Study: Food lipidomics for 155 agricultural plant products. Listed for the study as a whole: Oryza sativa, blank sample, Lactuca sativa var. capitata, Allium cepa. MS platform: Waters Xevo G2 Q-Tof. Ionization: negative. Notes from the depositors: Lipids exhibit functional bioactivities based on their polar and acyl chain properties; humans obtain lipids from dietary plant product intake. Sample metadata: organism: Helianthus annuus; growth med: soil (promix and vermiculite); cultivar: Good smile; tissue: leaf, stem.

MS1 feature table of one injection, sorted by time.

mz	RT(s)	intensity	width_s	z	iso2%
219.848	12	9.2e2	10	-	-
146.966	13	9.9e2	2	-	-
162.940	14	1.1e3	5	-	-
521.207	15	7.7e2	4	-	-
433.208	15	1.5e3	6	-	-
393.156	16	1.2e4	7	-	-
341.122	16	7.2e3	8	-	-
142.998	16	2.6e3	6	-	-
219.052	16	2.0e3	7	-	-
456.158	16	1.8e3	8	-	-
129.020	16	1.3e3	6	-	-
153.017	16	9.5e2	13	-	-
421.151	18	1.3e5	9	1	-
231.103	18	2.0e4	9	-	-
275.093	18	1.4e4	9	1	-
245.083	18	6.7e3	9	-	-
435.167	18	4.1e3	9	1	-
293.105	18	3.5e3	9	-	-
440.157	18	3.1e3	10	-	-
375.148	18	3.1e3	9	-	-
441.250	18	3.0e3	9	-	-
112.988	18	2.6e3	10	-	-
257.083	18	2.5e3	9	-	-
213.091	18	1.8e3	7	-	-
153.021	18	1.5e3	5	-	-
463.092	18	9.8e2	8	-	-
137.025	18	9.0e2	7	-	-
426.182	18	8.2e2	10	-	-
233.119	20	5.3e4	10	1	-
277.109	20	3.5e4	10	1	-
423.165	20	3.0e4	8	1	-
438.141	20	1.6e4	8	1	-
329.067	20	8.9e3	8	1	-
215.108	20	8.8e3	8	1	-
345.062	20	7.7e3	9	-	-
203.108	20	7.7e3	8	1	-
247.098	20	7.6e3	8	-	-
259.098	20	6.1e3	10	-	-
273.046	20	4.5e3	7	-	-
259.028	20	3.8e3	7	-	-
